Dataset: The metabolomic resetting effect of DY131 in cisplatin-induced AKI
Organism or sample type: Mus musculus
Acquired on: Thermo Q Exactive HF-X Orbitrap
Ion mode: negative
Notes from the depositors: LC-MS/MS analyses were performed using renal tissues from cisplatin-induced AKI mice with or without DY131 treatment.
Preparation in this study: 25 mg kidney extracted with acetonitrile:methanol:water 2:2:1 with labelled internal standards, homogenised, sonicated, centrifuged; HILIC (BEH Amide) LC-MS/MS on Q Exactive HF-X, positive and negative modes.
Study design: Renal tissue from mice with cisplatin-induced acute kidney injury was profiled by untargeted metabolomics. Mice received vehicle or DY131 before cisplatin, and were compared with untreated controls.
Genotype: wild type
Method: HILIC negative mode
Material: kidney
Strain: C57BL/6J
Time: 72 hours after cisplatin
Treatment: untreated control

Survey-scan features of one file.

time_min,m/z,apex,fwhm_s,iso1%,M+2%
3.67,782.499,1.3e6,6,47,13
3.67,268.155,5.4e5,4,-,-
3.69,580.361,1.3e6,5,-,-
3.69,506.325,2.7e5,4,-,-
3.70,568.361,2.7e5,3,-,-
3.72,156.066,1.7e7,4,-,-
3.72,255.232,4.6e5,29,17,-
3.72,786.528,4.5e5,5,53,-
3.72,579.349,2.9e5,4,-,-
3.73,554.347,1.4e7,4,28,6
3.73,480.310,4.7e6,5,23,-
3.73,524.278,6.1e5,5,-,-
3.75,500.277,9.2e5,5,-,-
3.78,478.293,1.5e6,4,28,-
3.78,540.365,1.1e6,4,29,-
3.78,466.330,3.3e5,4,-,-
3.79,162.022,2.7e6,5,5,4
3.82,452.278,1.8e6,5,25,-
3.86,128.034,3.2e5,5,-,-
3.87,248.096,2.9e5,4,-,-
3.92,322.949,3.7e7,4,9,91
3.92,151.025,1.5e7,5,5,-
3.92,326.943,1.1e7,4,10,10
3.92,286.972,7.7e6,4,9,65
3.92,648.902,4.2e6,4,-,-
3.92,650.900,3.3e6,4,-,-
3.92,646.905,2.3e6,4,-,-
3.92,144.065,2.3e6,4,-,-
3.92,652.899,1.4e6,4,-,-
3.92,290.966,8.1e5,4,-,-
3.92,113.023,6.5e5,5,-,-
3.92,387.941,6.3e5,5,-,-
3.92,385.945,6.0e5,4,-,-
3.92,175.024,4.7e5,4,-,-
3.92,474.982,3.1e5,4,-,-
3.92,476.979,2.7e5,4,-,-
3.93,591.030,1.1e6,4,-,-
3.93,190.050,1.0e6,5,-,-
3.93,593.026,1.0e6,5,-,-
3.93,595.023,3.1e5,5,-,-
3.93,231.991,2.8e5,5,-,-
3.96,267.072,1.5e8,4,11,1
3.96,535.154,7.5e6,4,19,4
3.96,135.030,5.0e6,4,-,-
3.96,330.069,1.3e6,4,-,-
3.96,175.983,8.2e5,4,-,-
3.96,803.235,6.5e5,4,52,-
3.96,303.049,4.9e5,4,-,-
3.96,557.135,3.1e5,4,-,-
3.98,283.081,2.8e6,3,-,-
3.98,142.050,8.1e5,4,-,-
3.99,357.105,9.4e5,4,-,-
4.01,179.055,6.9e5,4,-,-
4.01,88.792,3.4e5,5,-,-
4.02,89.023,1.9e8,5,4,1
4.02,187.041,5.0e6,5,7,-
4.02,186.044,1.1e6,5,-,-
4.02,221.012,8.9e5,4,-,-
4.02,201.037,2.8e5,5,-,-
4.07,151.060,1.2e6,4,-,-
4.10,230.996,3.3e5,3,-,-
4.12,103.039,1.8e6,4,-,-
4.13,145.049,4.1e5,4,-,-
4.15,100.021,8.6e5,10,-,-
4.15,144.011,5.3e5,10,-,-
4.16,189.040,5.2e5,4,-,-
4.18,151.060,1.7e6,5,-,-
4.19,150.041,9.0e5,4,-,-
4.22,103.039,1.5e6,4,-,-
4.25,261.007,5.0e5,4,-,-
4.27,132.011,2.0e6,12,-,-
4.29,230.996,1.4e6,4,-,-
4.33,130.050,4.2e5,5,-,-
4.35,544.266,4.2e5,5,31,-
4.35,261.007,3.4e5,5,-,-
4.38,286.003,6.5e5,3,-,-
4.39,243.062,4.2e5,4,10,-
4.41,619.288,6.3e5,5,33,-
4.44,114.935,4.2e5,50,-,-
4.47,524.298,4.5e5,5,27,-
4.50,130.050,8.1e5,5,-,-
4.54,341.083,4.5e5,7,12,-
4.55,599.319,8.6e5,4,31,-
4.60,283.077,2.7e5,6,-,-
4.63,87.019,2.7e5,8,-,-
4.74,164.070,5.7e6,6,10,-
4.76,152.995,7.2e6,4,3,-
4.77,282.084,7.9e6,4,12,-
4.77,203.082,1.1e6,5,10,-
4.77,286.003,6.1e5,4,-,-
4.77,103.039,4.4e5,9,-,-
4.77,150.041,3.2e5,4,-,-
4.80,218.102,1.6e6,4,10,-
4.80,113.034,2.7e5,10,-,-
4.82,130.086,2.6e7,6,6,-
4.82,133.105,1.9e6,5,-,-
4.82,364.282,7.9e5,4,-,-
4.83,293.208,1.2e6,4,12,-
4.85,222.134,1.7e7,5,9,-
4.85,224.165,5.5e5,6,16,-
4.85,208.118,2.7e5,4,-,-
4.89,176.092,1.6e6,4,-,-
4.91,152.995,2.7e6,5,3,-
4.91,175.983,5.0e5,9,-,-
4.94,304.097,2.9e5,6,16,-
4.97,182.031,3.2e5,6,-,-
5.06,201.024,5.4e5,44,12,15
5.08,116.034,5.1e5,10,-,-
5.11,141.016,8.8e5,72,-,-
5.14,182.031,3.2e5,6,-,-
5.16,148.043,3.0e6,6,-,-
5.17,181.071,7.0e5,5,-,-
5.17,135.970,4.8e5,21,-,-
5.22,215.032,2.7e6,5,-,-
5.22,217.002,1.8e6,42,7,-
5.22,242.051,1.6e6,5,-,-
5.22,144.029,2.9e5,7,-,-
5.23,185.021,5.3e6,4,4,-
5.23,367.104,6.5e5,5,16,-
5.29,124.006,2.2e8,4,2,4
5.29,249.022,1.0e7,4,4,9
5.29,79.956,3.1e6,4,-,-
5.29,499.050,1.1e6,4,-,-
5.29,304.070,1.0e6,8,8,-
5.29,624.066,5.7e5,4,-,-
5.29,874.094,4.3e5,4,-,-
5.29,749.079,4.1e5,4,-,-
5.29,106.980,2.9e5,4,-,-
5.34,119.034,2.9e6,423,-,-
5.34,404.192,7.4e5,5,-,-
5.34,146.045,6.9e5,5,-,-
5.35,271.003,3.6e5,5,-,-
5.37,128.034,7.4e7,4,6,-
5.37,308.098,5.6e6,5,14,-
5.40,116.070,7.1e6,6,5,-
5.40,179.055,5.5e6,7,-,-
5.40,113.023,2.2e6,8,5,-
5.40,239.077,2.0e6,8,10,-
5.40,161.045,8.6e5,9,-,-
5.40,143.034,4.0e5,8,-,-
5.40,296.134,3.3e5,4,-,-
5.40,85.028,2.8e5,9,-,-
5.41,215.032,2.1e6,7,-,-
5.41,242.051,1.1e6,5,-,-
5.41,367.104,5.7e5,8,14,-
5.41,340.103,2.8e5,4,-,-
5.41,87.007,2.6e5,28,-,-
5.43,360.130,2.9e5,4,-,-
5.45,180.065,3.1e6,5,9,-
5.48,117.018,2.8e5,6,-,-
5.52,135.029,1.4e6,10,-,-
5.54,114.055,5.1e6,4,5,-
5.54,337.043,2.6e5,4,-,-
5.55,134.046,2.5e6,4,-,-
5.57,212.032,4.5e5,4,-,-
5.61,156.990,1.2e8,6,4,7
5.61,352.945,9.2e6,5,10,23
5.61,254.968,6.5e6,5,7,15
5.61,450.921,5.5e6,5,10,28
5.61,548.899,2.4e6,5,14,36
5.61,646.875,1.4e6,5,14,46
5.61,744.851,7.4e5,5,-,-
5.61,408.911,5.5e5,6,-,-
5.61,142.974,4.4e5,7,-,-
5.61,686.809,4.3e5,5,-,-
5.61,746.852,4.0e5,4,-,-
5.61,842.830,3.5e5,5,-,-
5.61,844.824,3.0e5,4,-,-
5.61,506.888,2.9e5,6,-,-
5.63,310.934,4.7e5,6,-,-
5.63,784.785,3.3e5,5,-,-
5.67,134.046,1.9e6,5,-,-
5.67,224.165,4.8e5,6,14,-
5.70,88.039,1.1e6,4,-,-
5.81,135.029,3.1e6,8,-,-
5.99,131.034,6.9e5,6,6,-
5.99,163.024,4.2e5,8,-,-
6.07,108.011,1.4e6,4,-,-
6.12,245.042,1.3e6,5,-,-
6.13,135.970,4.8e5,65,-,-
6.13,514.672,2.6e5,5,38,-
6.15,513.664,3.1e5,4,-,-
6.16,88.039,1.4e7,5,-,-
6.16,172.957,3.2e5,6,-,-
6.18,212.065,3.8e6,4,-,-
6.18,170.042,1.7e6,5,-,-
6.18,294.068,7.3e5,4,-,-
6.18,376.071,4.5e5,4,-,-
6.18,112.050,4.3e5,7,-,-
6.19,141.016,1.3e8,5,5,1
6.19,223.019,1.2e7,5,7,-
6.19,305.022,9.3e6,4,9,-
6.19,387.026,5.4e6,4,11,-
6.19,469.028,2.3e6,4,-,-
6.19,99.005,1.4e6,7,-,-
6.19,181.008,1.1e6,5,-,-
6.19,345.015,9.8e5,4,-,-
6.19,263.012,9.3e5,4,-,-
6.19,427.017,5.5e5,4,-,-
6.19,122.021,5.4e5,6,-,-
6.19,127.000,5.4e5,5,-,-
6.19,410.987,5.1e5,5,-,-
6.19,574.991,4.5e5,3,-,-
6.19,492.990,4.2e5,4,-,-
6.19,179.037,3.9e5,5,-,-
6.19,656.997,3.5e5,3,-,-
6.19,141.478,3.4e5,6,-,-
6.19,509.020,3.4e5,4,-,-
6.21,246.981,4.2e5,5,-,-
6.21,140.555,3.6e5,5,-,-
6.21,328.984,2.9e5,5,-,-
6.22,195.050,1.4e7,4,6,-
6.22,134.046,1.3e6,7,-,-
6.22,220.118,1.1e6,4,-,-
6.22,146.081,5.5e5,3,-,-
6.22,224.165,5.2e5,7,-,-
6.24,200.053,3.2e5,6,-,-
6.25,118.050,2.5e6,8,-,-
6.25,198.049,4.8e5,4,-,-
6.28,131.034,3.8e5,4,-,-
6.36,165.018,1.5e6,6,9,-
6.36,121.028,3.9e5,7,-,-
6.39,146.965,9.4e5,9,-,-
6.41,74.024,2.3e6,5,-,-
6.41,156.027,4.0e5,5,-,-
6.41,135.029,3.2e5,7,-,-
6.50,152.985,1.0e6,4,-,-
6.50,167.996,5.0e5,10,3,5
6.52,145.013,3.5e6,3,-,-
6.52,101.023,1.7e6,5,-,-
6.55,161.045,1.7e6,5,7,-
6.60,145.061,1.6e7,6,6,-
6.60,127.050,9.6e5,6,-,-
6.60,313.112,6.4e5,5,11,-
6.60,128.034,4.9e5,6,-,-
6.60,230.039,3.7e5,6,-,-
6.64,104.034,2.0e6,6,3,-
6.66,115.002,2.6e6,4,-,-
6.66,131.045,1.6e6,6,4,-
6.66,188.067,2.7e5,4,-,-
6.70,135.029,8.8e5,6,-,-
6.72,188.103,2.9e5,5,-,-
6.74,152.001,3.9e5,6,-,-
6.77,316.116,8.8e6,5,10,2
6.78,117.018,1.8e7,5,4,-
6.78,242.079,9.9e6,5,7,1
6.78,281.027,9.6e5,6,7,10
6.78,121.043,4.2e5,4,-,-
6.83,188.055,5.4e6,4,8,-
6.83,138.969,1.7e6,4,-,-
6.83,94.980,5.0e5,4,-,-
6.83,324.084,2.6e5,8,-,-
6.84,239.077,2.2e7,5,9,2
6.84,193.034,1.0e7,5,7,-
6.84,161.045,2.5e6,5,8,-
6.84,113.023,5.5e5,5,-,-
6.84,99.007,5.1e5,8,-,-
6.84,181.985,3.8e5,4,-,-
6.86,179.055,3.6e7,5,6,1
6.86,146.045,6.8e6,4,-,-
6.86,215.032,1.6e6,3,-,-
6.86,87.007,9.2e5,5,-,-
6.86,125.023,6.6e5,5,-,-
6.86,102.055,4.2e5,5,-,-
6.89,253.049,3.8e6,4,7,5
6.89,267.011,4.3e5,4,-,-
6.89,335.079,3.1e5,3,-,-
6.90,147.029,1.1e7,4,5,-
6.90,214.048,6.6e6,5,-,-
6.90,129.018,1.3e6,5,-,-
6.90,103.039,3.3e5,4,-,-
6.92,572.079,3.0e5,4,-,-
6.93,174.040,3.5e6,4,7,-
6.98,146.045,9.6e7,4,-,-
6.98,102.055,8.3e6,4,-,-
6.98,128.034,6.7e6,4,-,-
6.98,148.049,7.1e5,4,-,-
6.98,152.058,7.0e5,4,-,-
6.98,315.081,6.9e5,5,15,-
6.98,168.027,3.2e5,6,-,-
6.98,156.029,3.0e5,4,-,-
7.00,784.149,8.4e5,4,34,-
7.00,226.995,4.3e5,5,-,-
7.00,261.072,3.9e5,4,-,-
7.06,160.024,4.8e5,6,-,-
7.10,132.029,1.1e7,7,-,-
7.10,133.013,7.9e6,7,5,-
7.10,88.039,9.4e5,7,-,-
7.10,115.002,7.3e5,7,-,-
7.10,245.113,5.7e5,5,-,-
7.14,136.963,3.1e5,16,-,-
7.15,382.100,8.6e5,4,14,-
7.15,273.038,4.0e5,4,-,-
7.17,302.135,2.7e5,5,-,-
7.18,160.060,7.2e5,4,-,-
7.20,486.042,4.0e5,5,13,-
7.20,468.032,3.4e5,5,-,-
7.23,193.038,6.1e5,17,6,-
7.31,257.006,2.8e5,6,-,-
7.31,112.936,2.8e5,6,-,-
7.32,171.005,3.1e5,6,-,-
7.35,110.984,3.5e6,7,-,-
7.35,78.958,1.4e6,7,-,-
7.35,188.962,3.5e5,9,-,-
7.35,282.944,3.0e5,6,-,-
7.39,203.067,3.5e5,6,9,-
7.40,558.065,1.3e6,4,18,-
7.43,403.556,3.3e5,4,30,-
7.45,560.080,1.2e6,4,-,-
7.50,346.055,3.8e6,5,12,-
7.50,135.970,4.1e5,109,-,-
7.53,153.990,1.6e6,5,-,-
7.53,251.958,3.1e5,5,-,-
7.56,96.959,3.4e7,5,-,-
7.56,171.005,1.5e7,5,4,-
7.56,194.927,8.2e6,5,-,-
7.56,268.973,2.2e6,6,4,-
7.56,606.074,2.0e6,5,20,4
7.56,98.955,1.4e6,5,-,-
7.56,239.016,8.2e5,9,9,11
7.56,196.923,6.8e5,5,-,-
7.59,174.937,4.8e5,11,-,-
7.61,540.054,7.6e5,5,19,-
7.61,662.102,3.9e5,5,26,-
7.62,236.947,4.9e5,6,-,-
7.62,310.993,3.3e5,6,-,-
7.64,138.979,2.0e6,7,2,-
7.65,173.008,8.2e5,6,-,-
7.65,129.018,4.8e5,6,-,-
7.67,229.011,2.1e6,5,6,-
7.67,326.978,2.9e5,5,-,-
7.68,420.996,2.8e5,5,-,-
7.70,323.029,1.3e6,6,10,-
7.70,207.991,3.9e5,11,-,-
7.73,428.025,2.7e5,4,-,-
7.76,300.049,4.4e5,13,10,-
7.76,298.070,3.7e5,6,15,-
7.79,347.039,3.7e6,5,10,-
7.79,356.098,1.6e6,4,15,-
7.79,212.979,7.3e5,4,-,-
7.81,291.963,4.9e5,4,-,-
7.81,445.053,4.6e5,4,-,-
7.82,565.047,1.1e6,7,17,6
7.82,155.000,5.6e5,135,-,-
7.86,129.018,1.3e6,5,-,-
7.86,231.027,5.1e5,5,-,-
7.86,85.028,4.0e5,4,-,-
7.87,173.008,4.4e5,6,-,-
7.90,175.024,2.2e6,4,6,-
7.92,96.968,1.6e7,14,-,-
7.92,194.945,2.2e6,9,-,-
7.92,176.935,9.8e5,9,-,-
7.93,239.981,5.7e5,5,-,-
7.93,167.996,3.6e5,4,-,-
7.93,414.846,3.3e5,6,-,-
7.95,145.013,3.4e5,4,-,-
7.95,629.135,3.3e5,4,-,-
7.95,146.045,2.6e5,5,-,-
7.97,136.963,1.7e6,5,-,-
7.97,276.951,8.0e5,5,-,-
7.97,178.026,3.8e5,15,-,-
7.98,322.044,4.5e5,5,-,-
8.00,426.022,7.5e5,6,11,-
8.03,166.974,7.0e5,4,-,-
8.03,242.990,3.7e5,5,-,-
8.03,264.942,2.6e5,4,-,-
8.04,184.984,3.5e5,4,-,-
8.06,140.011,7.5e6,6,-,-
8.06,78.958,3.6e6,17,-,-
8.06,237.988,3.7e5,7,-,-
8.06,362.051,3.3e5,6,12,-
8.06,325.081,3.2e5,4,-,-
8.08,154.974,9.4e6,6,2,-
8.08,310.957,3.1e6,5,4,-
8.08,117.018,1.1e6,6,-,-
8.11,211.000,5.2e5,6,-,-
8.12,252.942,8.3e5,12,-,-
8.29,242.079,2.0e6,7,7,-
8.29,168.042,1.5e6,7,5,-
8.34,259.022,3.5e5,5,-,-
8.36,579.027,6.8e5,4,17,6
8.37,292.947,2.1e6,4,5,-
8.37,136.963,1.6e6,5,-,-
8.39,387.116,3.5e5,5,-,-
8.40,273.001,9.1e5,4,6,-
8.48,136.963,1.1e6,6,-,-
8.48,234.941,6.6e5,6,-,-
8.53,241.058,1.7e6,7,-,-
8.68,174.987,5.2e5,28,-,-
8.83,173.103,4.2e5,8,-,-
8.91,288.949,2.7e5,80,-,-
8.95,145.097,5.0e5,9,-,-
9.27,174.946,5.6e5,76,-,-
9.71,191.019,9.5e5,62,6,2
9.88,194.905,6.8e5,64,-,-
10.00,135.944,3.3e5,9,-,-
10.01,172.957,5.8e5,52,-,-
10.11,208.934,3.2e5,31,-,-
10.80,135.970,1.2e6,41,-,-
11.01,146.965,5.0e5,36,-,-
